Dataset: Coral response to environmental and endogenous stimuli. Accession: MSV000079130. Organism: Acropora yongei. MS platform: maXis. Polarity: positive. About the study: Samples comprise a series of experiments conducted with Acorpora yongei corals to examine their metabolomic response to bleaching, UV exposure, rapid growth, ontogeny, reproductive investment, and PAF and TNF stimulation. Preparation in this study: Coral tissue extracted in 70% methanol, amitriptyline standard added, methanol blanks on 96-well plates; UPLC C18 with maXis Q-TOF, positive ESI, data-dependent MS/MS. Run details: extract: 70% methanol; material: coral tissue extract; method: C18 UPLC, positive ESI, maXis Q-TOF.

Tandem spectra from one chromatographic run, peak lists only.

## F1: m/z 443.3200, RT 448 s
m_z = np.array([167.098, 276.904, 173.129, 277.096, 441.223, 320.214, 387.278, 273.257, 337.876, 413.145, 118.920, 168.937, 440.964, 298.312, 304.952, 212.097, 439.327, 399.291, 385.291])
intensity = np.array([100, 95, 87, 86, 83, 81, 79, 70, 70, 70, 68, 65, 63, 62, 54, 52, 49, 46, 37])

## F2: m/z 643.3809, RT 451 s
m_z = np.array([341.179, 342.182, 325.203, 359.193, 169.906, 297.097, 360.203, 343.187, 449.712, 162.944, 400.222, 235.138, 197.109, 271.130, 643.377, 309.133, 641.309, 349.922, 401.258, 104.104, 195.069, 207.098, 319.150, 344.205, 554.236, 251.089, 340.339, 341.089, 361.191, 375.205, 347.206, 535.249, 389.133, 625.298, 641.536, 337.171])
intensity = np.array([100, 37, 10, 8, 7, 7, 6, 6, 6, 6, 6, 5, 5, 5, 5, 4, 4, 4, 4, 4, 4, 4, 4, 4, 4, 4, 4, 4, 4, 4, 4, 3, 3, 3, 3, 3])

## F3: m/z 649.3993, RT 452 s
m_z = np.array([347.196, 575.308, 348.198, 635.336, 136.077, 513.128, 184.074, 180.110, 531.594, 597.326, 235.108, 647.224, 179.046, 247.165, 291.120, 340.012, 583.307, 345.173, 517.302, 591.364, 388.289, 394.004, 647.487, 319.210, 156.062, 237.144, 557.304, 191.062, 289.147, 609.349, 169.049, 349.207, 611.407, 647.391, 647.439, 221.126])
intensity = np.array([100, 26, 24, 17, 15, 12, 12, 12, 12, 12, 11, 11, 11, 11, 10, 10, 10, 10, 10, 10, 10, 10, 10, 9, 9, 9, 9, 8, 8, 8, 8, 8, 8, 8, 8, 8])

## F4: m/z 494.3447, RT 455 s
m_z = np.array([322.345, 323.352, 340.357, 341.356, 125.003, 421.312, 156.019, 109.102, 311.113, 138.066, 142.025, 403.341, 198.054, 438.767, 259.146, 420.310, 155.011, 346.201, 350.696, 406.296, 335.171, 407.268, 475.303, 477.335, 215.142, 238.894, 489.275, 182.094, 217.117, 324.172, 420.339, 471.255, 473.253, 359.245, 420.327, 368.290])
intensity = np.array([100, 62, 49, 23, 22, 21, 20, 18, 17, 16, 16, 16, 15, 14, 14, 14, 14, 14, 14, 14, 14, 14, 13, 13, 13, 13, 13, 12, 12, 12, 12, 12, 11, 11, 11, 11])

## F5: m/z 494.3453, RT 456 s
m_z = np.array([322.346, 155.010, 340.359, 323.353, 220.934, 190.070, 300.902, 237.150, 142.030, 212.981, 420.319, 341.357, 329.262, 273.033, 379.294, 407.268, 265.094, 431.966, 121.104, 233.158, 457.314, 476.349, 452.251, 281.186, 284.043, 287.927, 231.172, 421.313, 393.233, 420.366, 379.775, 402.171, 236.125, 162.941, 492.374, 425.131])
intensity = np.array([100, 33, 31, 29, 19, 15, 13, 13, 13, 13, 12, 12, 11, 11, 11, 11, 11, 11, 11, 11, 11, 11, 10, 10, 10, 10, 10, 10, 9, 9, 9, 9, 9, 9, 9, 9])

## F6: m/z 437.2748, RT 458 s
m_z = np.array([403.278, 428.873, 151.076, 404.294, 182.075, 304.885, 320.167, 233.083, 132.988, 221.111, 388.265, 173.114, 195.138, 293.015, 403.209, 337.119, 207.138, 362.239, 256.848, 403.381, 163.152, 349.205, 335.196, 396.777, 303.199, 419.418, 404.445, 326.883, 245.036, 406.730, 163.035])
intensity = np.array([100, 21, 20, 20, 19, 19, 18, 17, 17, 16, 15, 15, 15, 15, 15, 14, 14, 14, 13, 13, 13, 13, 11, 10, 10, 9, 9, 8, 8, 7, 6])

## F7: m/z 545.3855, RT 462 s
m_z = np.array([120.997, 417.214, 209.090, 391.208, 329.179, 333.269, 527.318, 296.891, 337.123, 415.256, 457.311, 371.192, 486.318, 350.295, 220.065, 497.241, 167.044, 392.233, 316.203, 128.950, 377.236, 543.295, 487.306, 439.269, 360.904, 370.881, 189.059, 319.229, 368.165, 407.273, 443.366, 247.019, 333.167, 483.281, 463.267])
intensity = np.array([100, 100, 96, 75, 72, 71, 70, 67, 66, 66, 66, 64, 62, 61, 58, 57, 55, 55, 54, 53, 51, 47, 46, 45, 42, 42, 39, 37, 37, 37, 36, 32, 32, 29, 21])

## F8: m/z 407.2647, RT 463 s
m_z = np.array([295.149, 296.159, 281.174, 104.109, 123.048, 305.257, 405.222, 129.054, 149.020, 153.026, 235.150, 132.103, 264.899, 308.185, 321.083, 150.096, 240.919, 107.966, 224.975, 298.174, 221.078, 262.911, 291.157, 321.236, 169.046, 188.105, 265.129, 405.129, 405.338, 123.121, 136.127, 296.191, 233.097, 253.972, 351.177, 324.878])
intensity = np.array([100, 51, 40, 27, 23, 23, 21, 21, 21, 21, 21, 20, 20, 20, 20, 19, 19, 18, 18, 18, 18, 18, 17, 17, 17, 17, 17, 15, 14, 13, 13, 13, 13, 12, 12, 12])

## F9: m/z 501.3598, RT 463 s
m_z = np.array([300.878, 410.124, 443.260, 225.079, 262.918, 313.874, 499.274, 498.247, 305.998, 235.138, 453.220, 485.339, 498.407, 499.180, 421.311, 434.210, 294.170, 358.758, 326.199, 318.897, 279.157, 311.190, 483.245, 122.977, 371.167, 433.211, 455.320, 463.283, 483.275, 496.591, 411.245, 123.039, 371.129, 435.210, 217.040, 389.842])
intensity = np.array([100, 96, 85, 76, 76, 75, 71, 69, 67, 62, 62, 62, 62, 62, 61, 58, 57, 57, 53, 51, 47, 47, 47, 46, 46, 44, 43, 42, 39, 39, 33, 29, 29, 28, 25, 25])

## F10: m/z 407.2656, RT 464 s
m_z = np.array([295.154, 296.156, 281.170, 242.934, 347.183, 109.103, 123.121, 149.024, 377.235, 179.107, 282.179, 372.895, 217.122, 134.999, 309.129, 314.276, 171.112, 162.023, 319.242, 184.079, 148.894, 387.300, 405.322, 379.243, 351.177, 221.147, 227.138, 298.157, 262.772, 353.291])
intensity = np.array([100, 81, 47, 37, 33, 29, 28, 28, 27, 26, 26, 25, 25, 24, 24, 24, 23, 23, 23, 22, 22, 20, 19, 18, 17, 14, 14, 14, 13, 13])

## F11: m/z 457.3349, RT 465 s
m_z = np.array([313.197, 332.215, 295.209, 301.085, 210.999, 397.223, 240.919, 405.310, 122.105, 209.084, 158.967, 239.091, 348.255, 368.863, 276.920, 301.140, 455.282, 220.933, 331.218, 403.313, 293.096, 455.197, 195.001, 237.021, 184.068, 389.124, 401.297, 280.205, 417.215, 259.236])
intensity = np.array([100, 76, 73, 73, 63, 62, 59, 59, 58, 58, 57, 54, 54, 53, 51, 51, 50, 48, 48, 46, 45, 43, 42, 37, 36, 36, 32, 30, 28, 24])

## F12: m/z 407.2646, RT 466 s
m_z = np.array([295.153, 281.169, 359.257, 211.089, 149.028, 246.072, 133.984, 405.335, 296.154, 367.176, 391.240, 297.160, 347.284, 347.202, 373.188, 337.229, 405.174, 282.188, 336.225, 346.250, 283.175, 252.921, 363.919, 312.195, 321.248, 169.051, 188.922, 313.202, 322.169, 174.987, 282.901, 301.873, 349.118])
intensity = np.array([100, 93, 56, 48, 43, 43, 42, 41, 40, 40, 40, 39, 39, 39, 39, 38, 37, 36, 35, 35, 33, 32, 32, 31, 31, 30, 30, 28, 25, 24, 24, 24, 24])

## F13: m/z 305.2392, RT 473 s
m_z = np.array([147.116, 93.070, 131.087, 105.071, 107.085, 121.102, 117.068, 95.086, 205.192, 161.098, 171.118, 193.122, 133.103, 189.165, 119.086, 143.087, 109.100, 135.080, 163.112, 145.105, 157.102, 173.133, 179.107, 170.205, 185.129, 121.063, 217.165, 242.204, 195.099, 176.110, 106.076, 123.114, 149.130, 243.215, 91.054, 109.065])
intensity = np.array([100, 84, 64, 63, 54, 47, 45, 39, 38, 35, 34, 32, 31, 30, 29, 29, 27, 25, 21, 21, 20, 20, 20, 20, 20, 20, 20, 20, 19, 19, 19, 19, 19, 18, 18, 18])

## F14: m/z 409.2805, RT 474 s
m_z = np.array([281.171, 407.282, 121.102, 282.172, 161.138, 95.087, 169.047, 243.078, 343.209, 123.084, 133.104, 145.102, 277.117, 163.147, 185.061, 135.002, 136.128, 255.094, 265.104, 295.153, 296.158, 203.096, 297.167, 315.261, 123.112, 203.180, 305.240, 117.074, 189.166, 249.094, 329.223, 135.115, 234.117, 298.254, 231.167, 237.077])
intensity = np.array([100, 69, 41, 33, 24, 23, 23, 21, 21, 20, 20, 19, 19, 18, 18, 18, 18, 18, 17, 17, 16, 16, 16, 16, 15, 15, 15, 15, 15, 15, 15, 14, 14, 14, 14, 14])

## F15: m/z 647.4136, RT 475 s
m_z = np.array([343.194, 361.207, 344.203, 362.208, 349.212, 409.283, 449.184, 346.702, 188.029, 387.325, 160.086, 181.118, 345.200, 193.089, 343.132, 481.319, 503.348, 609.097, 251.124, 347.191, 407.276, 547.250, 612.914, 379.252, 249.156, 333.254, 343.106, 459.322, 341.754, 305.919, 589.430, 461.247, 350.224, 363.210, 157.096, 344.353])
intensity = np.array([100, 50, 20, 15, 15, 13, 10, 9, 8, 8, 8, 8, 8, 7, 7, 7, 7, 7, 7, 7, 7, 6, 6, 6, 6, 6, 6, 6, 6, 6, 6, 5, 5, 5, 5, 5])

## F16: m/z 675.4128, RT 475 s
m_z = np.array([349.212, 350.217, 673.376, 233.168, 520.335, 192.948, 270.232, 351.221, 303.231, 347.254, 228.960, 672.287, 672.937, 403.298, 409.255, 267.120, 297.172, 367.203, 372.165, 185.088, 349.319, 593.132, 184.074, 545.342, 334.206, 340.148, 361.244, 417.188, 144.072, 228.151, 433.357, 235.126, 289.188, 342.977, 361.217, 193.122])
intensity = np.array([100, 51, 16, 13, 13, 12, 11, 11, 11, 11, 10, 10, 10, 10, 10, 10, 10, 10, 10, 9, 9, 9, 9, 9, 8, 8, 8, 8, 8, 8, 8, 7, 7, 7, 7, 7])

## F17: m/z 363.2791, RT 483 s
m_z = np.array([179.144, 123.081, 180.147, 109.064, 193.156, 105.071, 232.075, 135.117, 331.267, 149.096, 303.224, 183.122, 161.130, 219.095, 124.089, 149.140, 133.103, 176.155, 95.089, 107.087, 121.100, 251.083, 165.179, 109.103, 181.099, 181.158, 247.184, 93.072, 160.116, 173.135, 177.160, 127.074, 233.192, 289.249, 178.987, 164.109])
intensity = np.array([100, 18, 16, 13, 9, 9, 7, 6, 6, 6, 6, 4, 4, 4, 4, 4, 4, 4, 4, 4, 4, 4, 4, 4, 3, 3, 3, 3, 3, 3, 3, 3, 3, 3, 3, 3])

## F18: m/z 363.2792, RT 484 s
m_z = np.array([179.144, 123.081, 123.118, 180.146, 133.102, 109.065, 124.083, 119.089, 95.084, 307.230, 135.080, 109.102, 193.161, 121.101, 331.268, 137.094, 145.099, 275.197, 308.229, 149.096, 233.159, 161.133, 263.200, 189.174, 110.071, 105.070, 177.126, 118.071, 121.066, 122.077, 170.111, 345.262, 167.138, 173.136, 194.155, 165.167])
intensity = np.array([100, 46, 11, 10, 9, 8, 8, 8, 7, 7, 7, 6, 6, 5, 5, 5, 5, 5, 4, 4, 4, 4, 4, 4, 4, 3, 3, 3, 3, 3, 3, 3, 3, 3, 3, 3])

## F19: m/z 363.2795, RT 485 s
m_z = np.array([123.081, 179.145, 307.226, 109.066, 109.102, 180.149, 308.237, 163.114, 97.067, 321.276, 331.262, 135.082, 121.067, 137.094, 303.274, 107.085, 124.088, 148.116, 119.084, 160.121, 112.091, 147.118, 149.133, 106.074, 150.028, 127.074, 291.236, 215.180, 230.060, 133.107, 166.145, 167.147, 95.087, 193.158, 123.113, 151.147])
intensity = np.array([100, 78, 48, 26, 26, 25, 23, 20, 19, 17, 17, 16, 15, 15, 13, 12, 12, 11, 11, 11, 11, 11, 10, 10, 10, 10, 10, 10, 10, 9, 9, 9, 9, 9, 9, 9])

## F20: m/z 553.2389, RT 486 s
m_z = np.array([323.109, 158.955, 437.248, 459.304, 226.956, 171.122, 262.976, 137.135, 410.302, 551.414, 123.953, 351.226, 307.145, 262.921, 349.189, 414.218, 330.911, 415.280, 547.398, 221.111, 551.354, 109.107, 150.128, 288.931, 291.161, 474.839, 462.355, 458.362, 403.286, 549.262, 380.287, 200.949, 493.307, 547.976])
intensity = np.array([100, 90, 89, 87, 86, 79, 79, 77, 77, 77, 73, 73, 71, 68, 65, 65, 60, 60, 60, 58, 58, 56, 56, 55, 55, 53, 50, 44, 42, 42, 40, 39, 27, 27])

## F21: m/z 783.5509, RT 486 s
m_z = np.array([403.283, 404.282, 183.079, 158.965, 600.390, 405.299, 499.831, 403.138, 407.272, 373.895, 780.522, 513.214, 376.915, 532.889, 626.324, 389.007, 427.173, 311.928, 428.231, 446.842, 400.214, 160.819, 330.878, 420.360, 399.212, 401.282, 404.322, 407.971, 675.758, 226.951, 377.286, 440.871, 623.468, 360.265, 304.896, 394.929])
intensity = np.array([100, 32, 16, 15, 14, 13, 13, 13, 13, 12, 12, 12, 11, 11, 11, 11, 11, 11, 11, 10, 10, 10, 10, 10, 10, 9, 9, 9, 9, 9, 9, 9, 9, 8, 8, 8])

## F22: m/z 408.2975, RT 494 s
m_z = np.array([250.180, 164.105, 178.119, 136.074, 251.178, 266.175, 192.135, 221.180, 206.157, 253.137, 207.160, 229.162, 181.092, 123.066, 137.065, 265.069, 108.042, 150.087, 236.159, 267.167, 94.027, 121.101, 122.057, 269.158, 351.141, 166.107, 242.920, 281.180, 345.281, 164.940, 406.262, 237.145, 317.213, 284.883, 262.123, 206.117])
intensity = np.array([100, 29, 28, 27, 26, 23, 22, 21, 20, 15, 14, 14, 14, 14, 13, 13, 12, 12, 12, 12, 12, 11, 11, 11, 11, 10, 10, 10, 10, 10, 10, 10, 9, 9, 9, 8])

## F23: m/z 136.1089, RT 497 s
m_z = np.array([121.088, 106.064, 120.080, 93.072, 122.095, 107.075, 108.084, 121.124, 94.061, 93.058, 134.098, 108.070])
intensity = np.array([100, 37, 31, 16, 16, 15, 11, 11, 10, 9, 9, 4])

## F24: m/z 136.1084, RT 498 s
m_z = np.array([121.089, 120.081, 136.112, 118.064, 122.089, 106.065, 124.077, 115.052, 132.086, 91.053, 134.094, 107.077, 94.061, 93.067, 108.080, 121.157, 119.074, 123.124, 106.044])
intensity = np.array([100, 68, 53, 33, 28, 17, 16, 16, 15, 15, 15, 14, 14, 14, 14, 11, 10, 9, 5])

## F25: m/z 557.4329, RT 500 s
m_z = np.array([301.213, 270.982, 303.206, 500.971, 150.109, 302.214, 226.953, 461.824, 540.529, 173.075, 535.083, 187.178, 239.088, 499.377, 557.427, 315.110, 446.237, 385.275, 468.240, 349.156, 555.380, 123.121, 555.278, 441.264, 140.958, 300.889, 363.179, 286.912, 213.115, 222.906, 365.314, 469.274, 351.219, 505.757, 301.006, 499.297])
intensity = np.array([100, 17, 16, 16, 14, 13, 13, 13, 12, 12, 12, 11, 10, 10, 10, 10, 10, 10, 10, 9, 9, 9, 9, 9, 8, 8, 8, 8, 8, 7, 7, 7, 6, 6, 6, 5])

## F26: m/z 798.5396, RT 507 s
m_z = np.array([184.075, 226.953, 780.548, 158.962, 430.908, 434.896, 125.097, 128.955, 272.212, 95.050, 109.101, 564.852, 159.110, 201.161, 795.562, 269.134, 179.139, 420.903, 624.244, 781.594, 796.561, 200.947, 432.289, 603.158, 185.081, 187.146, 551.863, 663.154, 599.177, 545.110, 439.143, 455.856, 331.219, 782.776, 201.130, 482.349])
intensity = np.array([100, 22, 20, 16, 16, 15, 14, 14, 14, 14, 14, 14, 13, 13, 13, 13, 12, 11, 11, 11, 11, 11, 10, 10, 10, 10, 10, 10, 9, 9, 8, 8, 8, 8, 8, 8])

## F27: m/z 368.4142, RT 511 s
m_z = np.array([95.087, 123.084, 183.119, 248.855, 307.257, 366.700, 179.179, 202.887, 363.449, 185.896, 361.286, 174.004, 324.316, 333.283])
intensity = np.array([100, 89, 73, 69, 69, 65, 63, 61, 59, 56, 51, 44, 37, 32])

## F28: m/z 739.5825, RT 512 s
m_z = np.array([381.298, 382.300, 383.307, 226.950, 262.929, 418.404, 298.102, 354.816, 381.181, 379.174, 158.960, 379.349, 384.775, 294.943, 362.921, 385.404, 602.396, 213.112, 737.232, 243.941, 349.814, 332.914, 379.453, 426.347, 379.140, 496.291, 536.230, 720.924, 385.119, 270.975, 384.116, 587.441, 216.920, 380.214, 384.807, 430.260])
intensity = np.array([100, 42, 13, 7, 6, 5, 5, 5, 5, 4, 4, 4, 4, 4, 4, 4, 4, 4, 4, 4, 4, 4, 4, 3, 3, 3, 3, 3, 3, 3, 3, 3, 3, 3, 3, 3])

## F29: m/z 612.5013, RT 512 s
m_z = np.array([297.208, 298.208, 200.961, 253.111, 477.836, 258.244, 263.306, 240.238, 268.116, 441.193, 381.285, 270.989, 135.119, 153.170, 437.198, 301.171, 227.133, 267.153, 171.073, 253.146, 575.348, 241.198, 577.422, 195.180, 367.176, 453.844, 552.200, 177.168, 341.169, 158.965, 239.242, 378.907, 475.342, 397.198, 447.819, 123.112])
intensity = np.array([100, 69, 58, 50, 49, 48, 48, 47, 47, 46, 45, 43, 42, 42, 41, 39, 39, 39, 37, 36, 36, 35, 35, 35, 35, 35, 35, 33, 32, 32, 32, 32, 31, 27, 27, 25])

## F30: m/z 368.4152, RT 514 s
m_z = np.array([231.209, 160.116, 186.061, 193.900, 215.174, 165.080, 129.992, 317.198, 301.203, 303.126, 333.210, 324.329, 225.187])
intensity = np.array([100, 97, 97, 97, 90, 86, 73, 73, 71, 70, 70, 68, 61])

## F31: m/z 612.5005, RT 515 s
m_z = np.array([297.206, 298.210, 239.237, 251.165, 385.253, 151.152, 127.149, 359.307, 187.094, 269.180, 294.937, 609.333, 610.538, 153.130, 257.248, 195.173, 221.224, 107.092, 267.127, 388.301, 196.177, 77.098, 113.131, 151.037, 362.861, 389.876, 566.168, 375.830, 229.111, 353.236, 389.247, 257.922, 569.350, 337.928, 543.212, 306.184])
intensity = np.array([100, 89, 66, 51, 49, 46, 44, 43, 43, 40, 39, 39, 39, 38, 37, 34, 34, 32, 32, 32, 32, 31, 31, 30, 29, 28, 28, 28, 27, 27, 26, 24, 24, 24, 24, 22])

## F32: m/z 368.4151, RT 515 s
m_z = np.array([125.097, 325.330, 307.149, 157.019, 252.103, 258.190, 128.149, 161.095, 179.099, 293.704, 366.083, 262.857, 298.241])
intensity = np.array([100, 98, 96, 91, 84, 82, 77, 77, 77, 58, 49, 47, 28])

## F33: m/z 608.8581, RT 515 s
m_z = np.array([336.927, 436.317, 200.957, 249.112, 203.105, 295.169, 297.207, 416.039, 135.002, 386.875, 341.906, 249.155, 251.168, 270.978, 404.924, 369.170, 430.909, 107.973, 342.229, 400.900, 403.163, 405.933, 513.869, 544.786, 549.431, 500.793, 230.931, 606.387, 447.916, 238.120, 543.027, 338.140, 607.321, 494.808, 253.108, 551.247])
intensity = np.array([100, 84, 81, 78, 77, 73, 69, 67, 66, 66, 64, 59, 57, 57, 55, 54, 54, 53, 53, 53, 53, 53, 52, 52, 52, 51, 46, 46, 45, 43, 43, 39, 39, 37, 34, 33])

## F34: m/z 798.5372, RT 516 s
m_z = np.array([184.074, 226.952, 185.078, 781.569, 158.966, 227.956, 107.965, 215.177, 750.450, 439.303, 367.228, 161.133, 310.945, 603.193, 637.375, 796.680, 443.345, 317.216, 793.252, 159.965, 171.118, 418.254, 385.245, 333.239, 620.432, 754.851, 184.123, 201.167, 392.860, 780.569, 602.456, 653.443, 740.490, 243.948, 796.591, 336.927])
intensity = np.array([100, 21, 19, 17, 16, 15, 14, 14, 13, 12, 12, 12, 12, 12, 12, 12, 11, 11, 11, 10, 10, 10, 10, 9, 9, 9, 9, 9, 9, 9, 8, 8, 8, 8, 8, 8])

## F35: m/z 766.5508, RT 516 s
m_z = np.array([184.074, 226.951, 407.313, 385.237, 158.963, 328.927, 571.256, 317.195, 407.173, 353.236, 421.909, 436.267, 408.318, 588.726, 362.922, 381.189, 200.955, 270.976, 294.935, 551.271, 730.995, 249.176, 764.582, 391.315, 471.101, 498.907, 280.900, 333.280, 762.437, 422.878, 578.835, 704.487, 764.384, 535.839, 536.853, 262.922])
intensity = np.array([100, 32, 30, 16, 15, 15, 15, 14, 14, 13, 13, 13, 13, 12, 11, 11, 11, 11, 10, 10, 10, 10, 10, 10, 10, 9, 9, 9, 9, 9, 8, 8, 8, 8, 8, 7])

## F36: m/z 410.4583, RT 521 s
m_z = np.array([242.286, 145.106, 223.149, 198.996, 390.200, 159.047, 138.984, 299.113, 331.200, 322.236, 371.152, 243.285, 296.260, 408.272, 181.091, 193.008, 179.075, 377.281, 408.743, 301.109, 362.826])
intensity = np.array([100, 64, 56, 54, 52, 50, 49, 48, 48, 46, 46, 42, 42, 42, 39, 37, 35, 34, 27, 19, 18])

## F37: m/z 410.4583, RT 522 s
m_z = np.array([223.113, 207.143, 242.283, 350.201, 164.084, 248.952, 187.230, 140.960, 186.221, 337.207, 390.197, 390.409, 351.162, 95.087, 298.071, 214.255, 408.232, 237.104])
intensity = np.array([100, 81, 72, 63, 59, 59, 54, 53, 51, 50, 49, 46, 42, 41, 36, 33, 32, 31])

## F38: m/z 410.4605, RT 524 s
m_z = np.array([186.227, 401.231, 344.135, 408.012, 355.131, 205.081, 197.998, 318.809, 268.309, 237.105, 194.019, 367.169, 365.200])
intensity = np.array([100, 91, 78, 75, 71, 69, 65, 62, 60, 57, 56, 56, 44])

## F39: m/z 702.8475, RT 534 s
m_z = np.array([226.951, 294.943, 184.076, 367.339, 430.914, 362.925, 201.954, 369.092, 385.215, 643.446, 215.095, 216.123, 364.917, 295.944, 700.548, 361.303, 385.243, 465.242, 518.854, 197.083, 523.757, 228.962, 230.975, 320.876, 636.121, 368.156, 247.929, 385.176, 366.195, 445.285, 625.873, 349.266, 543.357, 386.235, 158.959, 364.822])
intensity = np.array([100, 24, 19, 18, 17, 16, 16, 16, 15, 14, 12, 12, 12, 12, 12, 12, 12, 12, 12, 11, 11, 11, 11, 11, 10, 10, 9, 8, 8, 8, 8, 8, 8, 7, 6, 5])

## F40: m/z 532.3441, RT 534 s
m_z = np.array([530.772, 329.236, 209.081, 332.229, 193.086, 529.810, 289.194, 200.960, 394.888, 411.189, 362.852, 391.845, 464.303, 425.299, 227.952, 232.912, 400.178, 461.370, 493.350, 496.458, 489.842, 497.315, 158.967, 226.954, 473.399, 474.222, 471.254, 530.570, 529.395, 473.226, 530.375, 525.020])
intensity = np.array([100, 79, 76, 73, 71, 71, 67, 65, 64, 61, 59, 59, 59, 57, 56, 55, 54, 54, 53, 51, 49, 49, 48, 48, 48, 48, 46, 46, 45, 44, 35, 28])
